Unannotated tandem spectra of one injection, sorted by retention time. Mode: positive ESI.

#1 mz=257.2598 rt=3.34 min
m/z (Th), height
95.0873, 36
101.0563, 29
103.0736, 100
109.1010, 24
115.0727, 30
117.0891, 21
123.1147, 19
125.0935, 58
131.1047, 30
135.1145, 34
145.1194, 33
149.1344, 23
153.1266, 25
155.1055, 20
159.1375, 41
173.1500, 40
183.1007, 19
187.1683, 90
189.0070, 23
201.1818, 33
209.0670, 23
216.2002, 29
219.2105, 26
223.1334, 21
225.1462, 43
237.0636, 20
237.2180, 27
238.2191, 29

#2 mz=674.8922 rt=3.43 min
m/z (Th), height
129.0992, 9
147.1179, 9
151.0407, 9
176.8781, 9
199.0621, 11
313.0901, 23
337.1001, 11
343.0953, 16
351.2165, 9
363.1804, 9
365.1297, 13
404.1294, 9
437.2383, 16
492.8001, 9
570.3257, 12
604.2272, 9
617.3907, 9
639.3084, 12
663.8950, 36
664.3961, 20
664.9070, 12
666.3663, 20
666.8771, 13
668.9106, 13
671.8190, 10
672.4124, 34
672.9086, 22
674.8861, 100

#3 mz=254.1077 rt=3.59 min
m/z (Th), height
100.1092, 16
107.0867, 16
109.0968, 19
116.0016, 16
125.1073, 26
129.0099, 19
139.0042, 24
139.1105, 39
140.0406, 17
142.1353, 17
153.0198, 35
154.0240, 28
155.0130, 16
159.1414, 18
161.1290, 17
167.1287, 26
170.0476, 39
177.1009, 31
178.0992, 33
193.0630, 17
193.1210, 27
195.0404, 17
209.0814, 19
210.0859, 20
219.2072, 22
235.1594, 18
252.0859, 20
254.1076, 100

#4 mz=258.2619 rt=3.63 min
m/z (Th), height
102.0601, 53
110.0667, 49
117.0918, 100
119.0644, 51
121.1025, 47
125.1340, 44
126.1346, 53
129.0676, 51
129.0924, 60
135.1193, 44
149.1044, 51
149.1318, 62
183.0685, 44
185.1132, 47
197.1508, 58
201.1945, 60
211.1073, 44
214.1892, 49
221.8953, 53
223.1350, 51
225.1173, 60
225.9832, 51
229.2166, 47
237.2179, 64
241.1772, 47
249.1400, 49
255.9422, 47
256.1617, 64

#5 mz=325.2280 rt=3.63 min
m/z (Th), height
95.0839, 8
97.0996, 4
103.0729, 7
107.0836, 5
109.0989, 6
115.1147, 5
117.0920, 5
138.0526, 6
151.1483, 4
157.1014, 5
183.0954, 5
223.1333, 4
233.1618, 7
239.2728, 5
247.1731, 6
249.2559, 5
265.2494, 5
267.2633, 12
268.2683, 12
285.2767, 100
286.2823, 15
287.2804, 5
289.1735, 7
291.1920, 5
301.0415, 5
303.2838, 12
323.1856, 5
325.2259, 25

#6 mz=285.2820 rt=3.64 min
m/z (Th), height
103.0744, 81
107.0836, 100
108.0527, 60
113.0591, 58
113.1310, 49
117.0918, 60
123.1171, 88
125.0990, 58
129.0879, 51
131.1062, 49
135.1133, 93
149.1303, 81
167.1416, 72
173.1576, 54
177.1630, 67
181.1555, 95
187.1654, 72
191.1698, 49
195.1738, 49
205.1946, 91
214.0874, 60
215.2036, 60
227.2013, 54
239.1160, 51
251.0736, 54
261.2397, 81
265.2504, 56
270.2365, 56

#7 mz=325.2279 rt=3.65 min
m/z (Th), height
93.0702, 5
103.0689, 6
111.1142, 12
123.1149, 11
129.0473, 6
131.1016, 6
135.0810, 11
145.1197, 10
151.0725, 6
151.1507, 8
153.1264, 9
169.1871, 6
189.0918, 6
194.1557, 7
205.1819, 7
215.2001, 6
216.1051, 6
233.1613, 10
240.1624, 6
247.2420, 6
267.2653, 19
276.1019, 6
285.2783, 100
285.3287, 6
286.2770, 30
303.2894, 17
323.1896, 6
325.2258, 35

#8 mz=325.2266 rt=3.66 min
m/z (Th), height
103.0487, 4
103.0740, 8
109.0989, 8
111.0744, 4
111.1121, 5
115.0763, 6
123.1168, 9
139.0753, 4
155.0498, 5
157.1014, 5
163.1545, 5
165.0926, 4
194.1253, 7
195.1349, 4
201.1207, 5
204.1588, 4
233.1635, 13
247.2425, 4
267.2667, 17
282.0437, 4
285.2771, 100
286.2804, 23
287.3204, 4
289.1735, 5
303.2881, 15
304.2917, 11
323.1871, 8
325.2261, 28

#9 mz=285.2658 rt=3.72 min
m/z (Th), height
97.8838, 33
101.0603, 47
103.0744, 100
105.0666, 37
107.0465, 33
107.0844, 40
111.1162, 60
117.0891, 50
121.0993, 37
131.0720, 33
131.1061, 47
136.1204, 33
138.1249, 40
145.1183, 33
153.1272, 33
157.1013, 37
163.1452, 100
171.9836, 40
177.1608, 50
181.1593, 63
191.1780, 35
194.0892, 33
201.1862, 33
234.0853, 45
240.9332, 35
243.2285, 52
247.2396, 45
270.1612, 38

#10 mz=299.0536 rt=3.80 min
m/z (Th), height
95.0863, 7
109.0756, 12
109.0996, 7
117.0855, 8
121.1054, 5
135.1149, 7
137.1331, 9
153.0681, 7
158.9746, 11
159.1414, 7
160.9741, 7
165.0721, 7
211.0739, 8
213.0024, 5
223.0745, 7
224.0774, 8
237.0925, 15
239.2360, 18
257.0014, 6
257.2458, 100
258.2464, 20
259.2575, 7
261.1232, 6
275.2554, 33
279.1334, 8
297.0546, 51
297.1459, 15
299.0509, 65

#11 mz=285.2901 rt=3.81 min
m/z (Th), height
95.0865, 36
97.1044, 41
103.0743, 54
109.0984, 64
117.0894, 100
121.1014, 47
125.0971, 54
131.1653, 34
132.0320, 30
135.1153, 51
141.1273, 33
142.1613, 36
145.1249, 56
155.0571, 36
159.1371, 40
161.1415, 33
173.1523, 56
177.1646, 56
187.1657, 41
195.1681, 67
196.1805, 34
198.0647, 36
219.1926, 34
243.2291, 46
243.2533, 34
244.2373, 37
267.1891, 34
283.1465, 37

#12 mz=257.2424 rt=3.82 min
m/z (Th), height
97.1016, 7
101.0593, 6
103.0760, 22
109.1010, 9
111.0806, 6
117.0917, 9
125.0949, 10
135.1134, 8
137.1314, 6
139.1081, 6
141.0754, 6
141.0919, 7
144.1405, 6
145.1225, 15
149.1341, 16
153.1262, 10
156.0777, 6
159.1351, 10
163.1478, 6
164.0876, 7
173.1523, 9
187.1684, 19
205.1776, 6
216.0905, 7
217.0948, 8
219.2108, 10
255.1317, 6
257.2464, 100

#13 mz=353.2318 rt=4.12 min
m/z (Th), height
93.0778, 7
117.0704, 7
119.0861, 8
121.0402, 8
122.0287, 7
125.0672, 8
146.0827, 8
151.1091, 7
157.1262, 8
181.1266, 9
202.9348, 11
207.1367, 7
209.0813, 9
213.0993, 7
247.1636, 8
261.1529, 8
284.1678, 7
289.2105, 8
296.1252, 8
308.2068, 8
309.0766, 7
317.2424, 7
331.2092, 9
334.1964, 9
336.1316, 8
351.1783, 16
351.2093, 16
353.2301, 100

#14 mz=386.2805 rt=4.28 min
m/z (Th), height
121.0773, 6
123.1138, 8
134.0776, 6
136.0861, 12
138.1226, 7
151.1115, 8
182.0906, 18
185.0806, 7
204.1403, 7
214.1245, 7
216.1497, 7
218.1007, 10
231.0684, 7
247.1198, 8
250.1544, 9
255.1824, 10
263.1970, 9
266.2053, 8
270.1808, 8
312.2338, 9
316.2304, 7
340.2681, 10
351.2290, 8
352.2157, 7
354.2372, 8
373.3478, 8
383.3360, 8
386.2791, 100

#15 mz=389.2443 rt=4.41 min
m/z (Th), height
95.0640, 8
113.0611, 7
119.0861, 7
121.0380, 13
123.0476, 7
135.0139, 7
139.0526, 15
149.0223, 13
154.0931, 8
163.0628, 7
173.0935, 7
177.0896, 9
195.0764, 7
209.1503, 8
213.1138, 7
217.1409, 7
259.0815, 10
310.9319, 9
313.2359, 8
351.2607, 6
353.2271, 7
353.3210, 7
357.0192, 7
373.1942, 7
378.2039, 8
386.2833, 8
387.2108, 16
389.2414, 100

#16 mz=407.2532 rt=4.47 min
m/z (Th), height
101.0601, 6
121.0390, 22
139.0474, 20
143.1111, 6
149.1359, 6
159.1213, 6
191.1037, 6
194.1224, 7
196.1080, 6
202.0776, 6
209.1273, 6
215.1766, 6
219.1436, 6
225.0575, 6
225.2186, 6
228.1191, 6
295.2262, 6
325.2745, 6
341.2306, 6
348.1882, 6
356.2120, 6
366.2100, 6
371.2438, 6
373.2180, 8
373.2787, 8
380.1435, 6
405.2283, 7
407.2519, 100

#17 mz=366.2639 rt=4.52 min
m/z (Th), height
107.0835, 7
120.0618, 7
128.0621, 7
133.1056, 7
143.0850, 7
146.0780, 9
151.9804, 8
170.0775, 21
171.0823, 7
211.0437, 7
219.1760, 7
233.0158, 7
245.1672, 10
251.0956, 8
257.1841, 8
269.1328, 7
281.1822, 7
285.2682, 8
288.2039, 7
294.2124, 8
313.1902, 7
315.0508, 7
320.2499, 10
329.1958, 7
331.1492, 11
348.2526, 74
349.2534, 25
366.2611, 100

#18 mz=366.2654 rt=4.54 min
m/z (Th), height
105.0717, 12
106.0696, 10
112.0824, 10
120.0818, 9
123.0411, 12
136.1181, 9
147.0830, 10
147.1131, 10
158.0827, 14
165.0951, 11
200.1491, 10
209.1101, 19
285.1289, 10
290.2123, 10
298.1988, 10
301.1380, 10
314.1973, 11
319.1456, 20
330.2489, 11
332.2608, 10
345.2193, 10
346.1564, 10
347.1818, 10
348.2508, 100
349.2133, 10
349.2574, 35
350.2568, 10
366.2607, 87

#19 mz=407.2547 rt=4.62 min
m/z (Th), height
93.0440, 4
95.0601, 4
96.0883, 3
99.0458, 4
105.0666, 4
111.0429, 3
113.0590, 4
119.0839, 3
121.0374, 16
122.0419, 4
128.9614, 4
132.0891, 4
139.0493, 20
151.9608, 3
181.0944, 3
217.1322, 3
245.1797, 3
257.0565, 5
266.1956, 3
282.1237, 3
284.0941, 3
297.1011, 4
303.1631, 3
364.1850, 3
386.2109, 4
389.2368, 5
405.2625, 5
407.2508, 100

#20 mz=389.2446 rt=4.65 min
m/z (Th), height
113.1321, 6
121.0362, 12
127.0718, 4
132.0868, 4
137.0918, 5
139.0495, 13
149.0215, 8
151.0382, 5
160.1235, 5
166.0877, 5
167.0808, 5
168.1026, 5
181.0923, 5
187.0414, 4
189.1738, 5
199.0957, 5
219.0848, 5
257.2447, 6
277.1361, 5
281.2762, 4
282.2073, 4
327.1742, 4
333.2146, 5
336.1061, 5
355.2671, 5
372.2730, 5
387.2666, 5
389.2422, 100

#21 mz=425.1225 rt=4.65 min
m/z (Th), height
96.0864, 11
105.0715, 8
121.0971, 10
147.1155, 8
153.0534, 8
184.0759, 8
235.1390, 8
241.1092, 9
243.0115, 8
246.1613, 8
273.2155, 8
289.1497, 8
296.1560, 9
312.2269, 8
328.2035, 8
332.2173, 8
341.1072, 8
352.1897, 8
364.2495, 8
379.2151, 8
385.2347, 8
389.1978, 8
395.0734, 20
405.2370, 8
410.0953, 22
419.3581, 8
423.2447, 17
425.1192, 100

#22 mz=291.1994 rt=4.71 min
m/z (Th), height
95.0815, 2
107.0833, 2
108.0920, 2
117.0717, 2
119.1165, 2
121.0986, 3
132.0298, 2
145.0969, 2
147.0818, 2
159.1138, 3
161.0572, 4
165.1616, 2
189.1602, 6
203.1059, 2
208.1797, 2
217.1246, 2
226.1148, 2
229.9969, 3
245.1914, 8
256.1829, 3
273.1869, 100
273.2550, 3
274.1906, 21
275.1847, 9
288.2890, 3
289.1791, 3
289.2919, 25
291.2003, 3

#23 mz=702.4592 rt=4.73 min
m/z (Th), height
98.1042, 3
105.0677, 3
123.1006, 3
126.0877, 3
143.0802, 3
147.1179, 3
149.0908, 3
163.1009, 3
168.1052, 4
171.9915, 3
197.1898, 7
214.2124, 5
222.0671, 3
247.1324, 3
250.2569, 5
261.2333, 3
278.2430, 5
280.2609, 20
281.2394, 4
295.6826, 3
298.2705, 13
299.2736, 3
316.2831, 100
317.2847, 15
318.2910, 8
387.1724, 3
604.1782, 3
664.3470, 3

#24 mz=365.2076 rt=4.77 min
m/z (Th), height
97.0653, 10
145.0682, 13
149.0583, 12
174.1363, 12
184.1030, 10
185.1322, 12
191.1094, 10
191.1754, 10
193.1155, 10
201.1672, 9
213.1256, 10
229.1535, 13
237.1158, 12
288.1636, 11
299.1409, 8
300.2762, 10
347.1927, 100
348.1978, 37
349.2507, 9
363.1778, 11
363.2426, 11
365.2063, 99

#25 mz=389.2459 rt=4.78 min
m/z (Th), height
93.0521, 8
118.9452, 4
121.0395, 20
123.0389, 4
123.1161, 4
135.0833, 4
139.0509, 6
158.0998, 4
163.1137, 5
167.0347, 8
215.0893, 4
217.1060, 5
231.1113, 4
234.0976, 4
251.2004, 4
257.1141, 4
327.1960, 4
342.1732, 4
345.2398, 6
347.1301, 5
352.2757, 4
353.2268, 7
356.2574, 4
361.2514, 4
371.2294, 27
372.2260, 6
373.2334, 5
389.2406, 100

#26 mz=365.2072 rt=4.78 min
m/z (Th), height
112.0845, 12
122.0595, 19
123.0544, 13
131.0834, 11
145.0490, 11
163.1518, 11
181.0405, 13
182.0477, 11
183.0981, 12
184.0032, 11
197.1230, 13
209.0326, 11
229.0451, 11
240.2272, 12
289.1770, 11
293.2517, 11
309.7903, 11
327.2127, 10
347.1938, 87
348.1945, 25
348.2562, 22
349.1742, 11
349.2036, 8
363.2082, 30
365.2026, 100

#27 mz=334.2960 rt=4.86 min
m/z (Th), height
105.0331, 6
131.0720, 3
137.1306, 4
147.1155, 2
149.0597, 13
150.0607, 4
150.0820, 2
174.1284, 3
197.0782, 2
211.2043, 2
221.1467, 2
224.0566, 2
235.1238, 2
245.1330, 2
249.0709, 2
251.2425, 3
280.2608, 7
281.2516, 3
288.2320, 4
298.2716, 13
299.2059, 4
299.2795, 2
303.1598, 2
316.2820, 45
317.2877, 8
332.1851, 3
332.2721, 2
334.2930, 100

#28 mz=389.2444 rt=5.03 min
m/z (Th), height
105.0687, 4
112.0824, 4
121.0382, 26
122.0391, 8
139.0471, 8
145.0633, 4
147.1131, 4
149.0205, 8
167.0346, 5
182.0128, 4
186.1344, 4
211.1564, 3
217.1540, 5
235.0963, 3
253.0748, 4
288.8794, 3
303.1995, 3
342.1987, 4
371.2355, 36
372.2356, 5
373.2365, 4
387.2025, 6
387.2358, 6
389.2411, 100

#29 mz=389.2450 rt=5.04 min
m/z (Th), height
106.0492, 7
107.0847, 4
115.0528, 4
121.0404, 6
123.1161, 4
139.0495, 4
147.1131, 4
149.0231, 8
157.0416, 4
160.0431, 4
160.0946, 4
161.1012, 4
187.0796, 4
197.0057, 4
245.1549, 5
249.0803, 6
251.0453, 4
278.1043, 4
302.0634, 4
309.1711, 5
345.2398, 4
353.2727, 4
368.2028, 6
371.2301, 27
372.2278, 6
375.3445, 5
387.2461, 7
389.2433, 100

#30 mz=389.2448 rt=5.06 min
m/z (Th), height
93.0396, 5
111.1142, 4
121.0383, 19
127.0787, 5
145.0993, 5
147.0553, 5
147.1132, 5
149.0208, 5
167.1760, 5
177.1295, 5
182.1229, 5
231.0656, 5
284.2552, 4
303.1863, 4
346.1936, 4
353.2289, 4
355.1962, 5
356.2198, 5
361.1827, 7
361.2453, 3
370.1971, 6
371.2316, 42
372.2353, 11
386.2620, 4
387.2115, 8
387.2509, 14
389.2418, 100

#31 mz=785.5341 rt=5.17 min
m/z (Th), height
95.0850, 1
119.0850, 1
193.1913, 1
211.2046, 3
268.2622, 88
269.2658, 16
270.2676, 3
370.2937, 1
371.3254, 100
372.3289, 25
373.3273, 3
374.3284, 1
437.1964, 3
438.1971, 3

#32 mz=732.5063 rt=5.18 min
m/z (Th), height
106.0860, 3
109.1010, 3
121.0424, 3
137.0569, 3
143.0732, 3
155.0944, 3
177.0554, 7
254.2836, 4
270.2755, 3
282.2765, 12
300.2896, 10
315.9126, 3
316.3193, 22
317.3232, 7
318.2987, 100
319.3019, 27
320.3041, 4
321.2193, 3
321.3103, 3
356.0697, 3
377.2227, 3
401.1932, 3
417.1951, 3
432.2332, 3
437.1910, 9
526.2252, 3
528.7138, 3
709.4402, 3

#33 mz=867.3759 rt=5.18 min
m/z (Th), height
93.0702, 3
116.0788, 3
150.1210, 4
172.0854, 4
214.1369, 4
268.2607, 9
290.2463, 4
318.3024, 3
351.1720, 4
374.1591, 4
415.2094, 4
437.1914, 11
438.1953, 11
439.2039, 5
449.2228, 4
449.2578, 4
451.2502, 5
451.3104, 5
453.0487, 5
453.1667, 100
454.1677, 20
454.3414, 16
455.1671, 10
456.1738, 6
475.3040, 3
839.4300, 4
840.7842, 4
860.3710, 4

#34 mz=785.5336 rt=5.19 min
m/z (Th), height
127.0652, 3
146.0925, 3
195.1155, 2
211.2049, 4
223.0935, 2
268.2612, 76
269.2655, 16
270.2758, 2
280.0639, 2
359.2130, 2
365.1306, 2
371.3254, 100
372.3269, 24
373.3295, 5
395.1195, 2
423.2024, 2
431.1908, 2
437.1927, 12
438.1900, 3
439.1949, 2
472.0976, 2
512.2537, 2
538.2977, 2
570.2310, 3
609.0361, 2
649.3008, 2
737.4333, 2
749.4189, 2

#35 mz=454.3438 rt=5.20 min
m/z (Th), height
108.0817, 8
119.0862, 12
120.0538, 8
121.1037, 6
127.0719, 6
129.0654, 7
161.0634, 7
164.9956, 6
166.0621, 9
174.1038, 11
175.1215, 11
187.1240, 8
188.0735, 8
188.1236, 6
194.1059, 9
197.0560, 6
201.1631, 7
249.1965, 7
284.9763, 6
285.2798, 13
286.2834, 7
297.1973, 7
311.1740, 8
369.2413, 7
381.3214, 8
395.2421, 7
448.7342, 7
454.3410, 100

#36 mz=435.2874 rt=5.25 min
m/z (Th), height
119.0492, 4
119.0817, 4
120.0862, 4
121.0390, 15
122.0412, 8
137.9801, 4
138.0105, 4
154.0042, 3
155.1072, 4
183.9787, 4
207.0938, 4
224.1369, 4
274.1495, 4
277.2096, 4
282.2039, 4
301.1724, 3
314.2078, 3
347.6968, 4
352.1934, 3
383.2548, 4
391.3580, 4
417.2690, 14
418.2712, 4
419.2969, 4
432.3000, 3
433.1641, 4
433.2589, 4
435.2837, 100

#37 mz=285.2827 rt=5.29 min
m/z (Th), height
91.0558, 49
97.0986, 100
103.0750, 80
111.0794, 47
117.0877, 91
123.0786, 51
125.0952, 53
126.0989, 42
129.0699, 47
131.1084, 100
139.0800, 58
153.1223, 47
155.1414, 47
162.0717, 51
163.1365, 51
167.1426, 42
179.1435, 42
181.1582, 44
193.1183, 53
201.1630, 42
208.2142, 44
238.2468, 44
247.2450, 98
248.2464, 44
265.2521, 53
268.1950, 49
283.1935, 73
283.2889, 73

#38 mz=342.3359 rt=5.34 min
m/z (Th), height
105.0325, 10
119.0848, 6
123.1160, 6
124.0443, 5
125.0183, 5
133.0643, 6
137.1103, 6
163.0737, 24
165.0873, 6
171.1034, 8
174.9872, 5
184.0191, 6
187.1066, 7
200.1574, 6
209.0640, 5
211.1331, 5
225.9950, 5
250.2016, 6
256.0088, 5
281.1393, 6
284.1443, 5
306.2796, 5
307.1885, 9
319.0154, 6
325.1978, 8
333.1600, 6
339.2589, 5
342.3351, 100

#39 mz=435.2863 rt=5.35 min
m/z (Th), height
93.0682, 9
120.1014, 9
121.0381, 9
122.0396, 8
123.0785, 8
127.1166, 14
156.0688, 8
157.1237, 7
162.0994, 8
165.0516, 8
183.1060, 10
186.9897, 8
190.0963, 8
193.1015, 7
235.0931, 8
237.0986, 10
238.0870, 7
273.1858, 9
275.0522, 8
289.1699, 8
310.1540, 12
310.6864, 8
311.2193, 8
399.3034, 9
401.3043, 8
417.2702, 17
433.1412, 9
435.2820, 100

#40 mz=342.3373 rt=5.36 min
m/z (Th), height
105.0346, 20
110.9716, 5
121.0664, 8
149.0557, 5
153.0937, 6
163.0739, 20
164.0798, 5
191.1064, 5
196.0105, 7
223.1348, 5
227.1142, 5
229.1472, 5
240.2336, 4
285.2815, 6
289.1935, 6
307.1828, 5
308.3033, 5
318.0254, 6
325.2026, 8
325.6797, 6
342.3346, 100

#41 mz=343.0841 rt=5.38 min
m/z (Th), height
105.0319, 79
106.0368, 26
143.1039, 14
145.0968, 15
149.0584, 100
150.0612, 31
150.9821, 21
163.0728, 48
164.1130, 13
182.9796, 15
195.0098, 25
230.9958, 13
234.9804, 17
236.9847, 25
238.0073, 14
265.0099, 28
266.0788, 14
267.0164, 37
269.0070, 22
271.0063, 17
287.1180, 16
308.2731, 16
323.1194, 16
325.1933, 17
325.2288, 21
328.2142, 14
341.0786, 23
343.0799, 51

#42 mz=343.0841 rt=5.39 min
m/z (Th), height
105.0325, 93
106.0368, 12
109.0989, 10
120.1015, 10
121.1036, 10
147.1169, 18
149.0588, 86
150.0599, 35
150.9845, 14
151.0407, 10
163.0732, 73
164.0774, 15
177.1584, 10
194.9738, 12
204.9678, 15
215.1251, 11
240.2272, 10
259.2319, 10
267.0174, 17
283.0266, 19
287.0225, 14
305.1499, 10
307.2237, 10
323.2553, 14
325.2382, 17
326.2326, 12
341.0840, 11
343.0837, 100

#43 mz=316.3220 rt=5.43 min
m/z (Th), height
93.0721, 1
102.9437, 1
105.0318, 8
106.0373, 1
113.0569, 1
137.0941, 1
149.0581, 35
150.0618, 3
159.9726, 1
161.0885, 1
184.0543, 1
189.1608, 1
199.1264, 1
229.1954, 1
270.2658, 1
279.2298, 1
280.2335, 1
282.2139, 1
297.3011, 1
298.0889, 1
298.3084, 1
299.1780, 1
299.3121, 1
301.0793, 1
301.2000, 1
306.6660, 1
309.6816, 1
316.3193, 100

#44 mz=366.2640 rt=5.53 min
m/z (Th), height
106.0655, 6
109.0989, 6
117.0683, 5
119.0839, 5
120.0600, 6
135.0763, 6
136.9172, 5
145.0992, 6
158.0811, 5
166.0134, 5
172.9471, 5
173.1331, 5
173.1537, 5
181.1233, 5
196.1108, 6
198.1150, 5
199.1489, 5
207.1339, 5
233.1493, 5
249.0645, 5
249.1994, 5
280.2101, 6
311.2615, 6
312.2677, 9
341.1476, 8
348.2503, 23
349.2515, 13
366.2616, 100

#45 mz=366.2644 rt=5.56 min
m/z (Th), height
91.0596, 4
109.0989, 4
133.0942, 4
135.0440, 4
139.0495, 4
147.1203, 5
158.0806, 7
160.1135, 4
170.0798, 5
171.1192, 5
212.1167, 4
223.0934, 4
233.1100, 4
249.1807, 6
297.1424, 4
305.1088, 4
320.2526, 7
321.2425, 4
323.1125, 7
329.2021, 4
331.2542, 6
338.1103, 4
341.1318, 9
348.2514, 26
349.2559, 10
359.1440, 9
364.3138, 4
366.2613, 100

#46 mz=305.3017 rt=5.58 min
m/z (Th), height
91.0533, 17
92.0569, 3
107.0848, 3
133.0631, 3
137.0988, 3
161.0577, 3
161.0962, 3
165.0721, 3
167.0988, 3
171.0099, 3
174.1415, 3
179.1487, 3
199.1695, 3
206.1994, 3
212.2365, 56
213.2381, 12
233.2283, 3
243.1759, 3
259.0880, 4
269.9587, 3
285.2814, 3
291.2056, 3
303.1226, 3
303.1954, 4
303.7520, 3
305.3009, 100

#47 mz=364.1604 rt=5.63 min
m/z (Th), height
94.0703, 12
107.0838, 10
131.0879, 12
149.0923, 12
157.0964, 12
165.0798, 12
195.1237, 18
207.1368, 12
211.0091, 16
221.1052, 18
242.0857, 15
242.1909, 12
279.1948, 12
297.1697, 16
307.2025, 13
323.1124, 13
323.1553, 11
323.3054, 15
348.2543, 12
362.2375, 12
364.1598, 100

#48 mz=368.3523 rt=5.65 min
m/z (Th), height
102.0894, 5
105.0686, 5
106.0463, 5
109.0677, 5
111.1120, 6
119.0839, 5
134.0938, 6
151.1189, 6
159.1188, 5
161.1356, 6
163.1466, 5
175.1504, 5
189.0125, 5
198.0143, 5
199.1322, 6
200.1800, 6
210.1176, 5
230.1597, 6
231.1259, 5
278.1307, 5
293.1834, 5
348.2495, 7
349.2557, 6
351.2516, 13
365.1513, 5
366.1379, 13
366.2298, 7
368.3503, 100

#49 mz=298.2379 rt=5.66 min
m/z (Th), height
93.0664, 8
96.9948, 8
103.0717, 19
111.1183, 9
113.0569, 7
117.0876, 7
123.1161, 15
125.0561, 8
131.0811, 8
137.1354, 14
165.1667, 8
173.1485, 7
182.1254, 8
187.1638, 8
189.1669, 8
191.1643, 9
201.1800, 8
205.1785, 7
207.1347, 8
235.0323, 8
239.2342, 18
240.2343, 8
255.2340, 8
257.2464, 100
258.2485, 23
275.2563, 31
279.2312, 10
281.2459, 8

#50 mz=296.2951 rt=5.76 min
m/z (Th), height
91.0528, 3
98.1022, 2
109.1002, 4
111.0785, 2
121.0402, 2
127.1144, 2
128.1409, 4
129.0579, 2
130.9559, 3
133.1010, 4
149.1286, 3
162.0969, 2
163.1466, 4
165.1564, 3
177.1301, 3
183.1222, 3
187.1420, 2
219.0347, 2
221.2294, 4
237.2146, 3
239.2397, 6
240.2412, 4
257.2455, 35
258.2502, 5
271.0990, 6
273.1530, 3
275.2572, 10
296.2923, 100

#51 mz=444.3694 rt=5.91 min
m/z (Th), height
106.0471, 8
128.9862, 6
129.0856, 6
133.0887, 9
139.0705, 6
145.0540, 6
201.1460, 10
223.1289, 7
224.0565, 9
225.1858, 7
227.1232, 8
239.1681, 9
257.1694, 7
296.2312, 7
301.1344, 9
301.1710, 5
319.1857, 5
323.6772, 9
331.2251, 9
343.1849, 9
347.2447, 7
398.1165, 6
400.1855, 5
407.2728, 9
424.2945, 5
429.2570, 6
442.3424, 8
444.3666, 100

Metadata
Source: Homo sapiens
Instrument: maXis
Preparation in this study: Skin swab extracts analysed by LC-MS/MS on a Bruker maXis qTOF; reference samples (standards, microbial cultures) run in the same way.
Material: skin swab
Data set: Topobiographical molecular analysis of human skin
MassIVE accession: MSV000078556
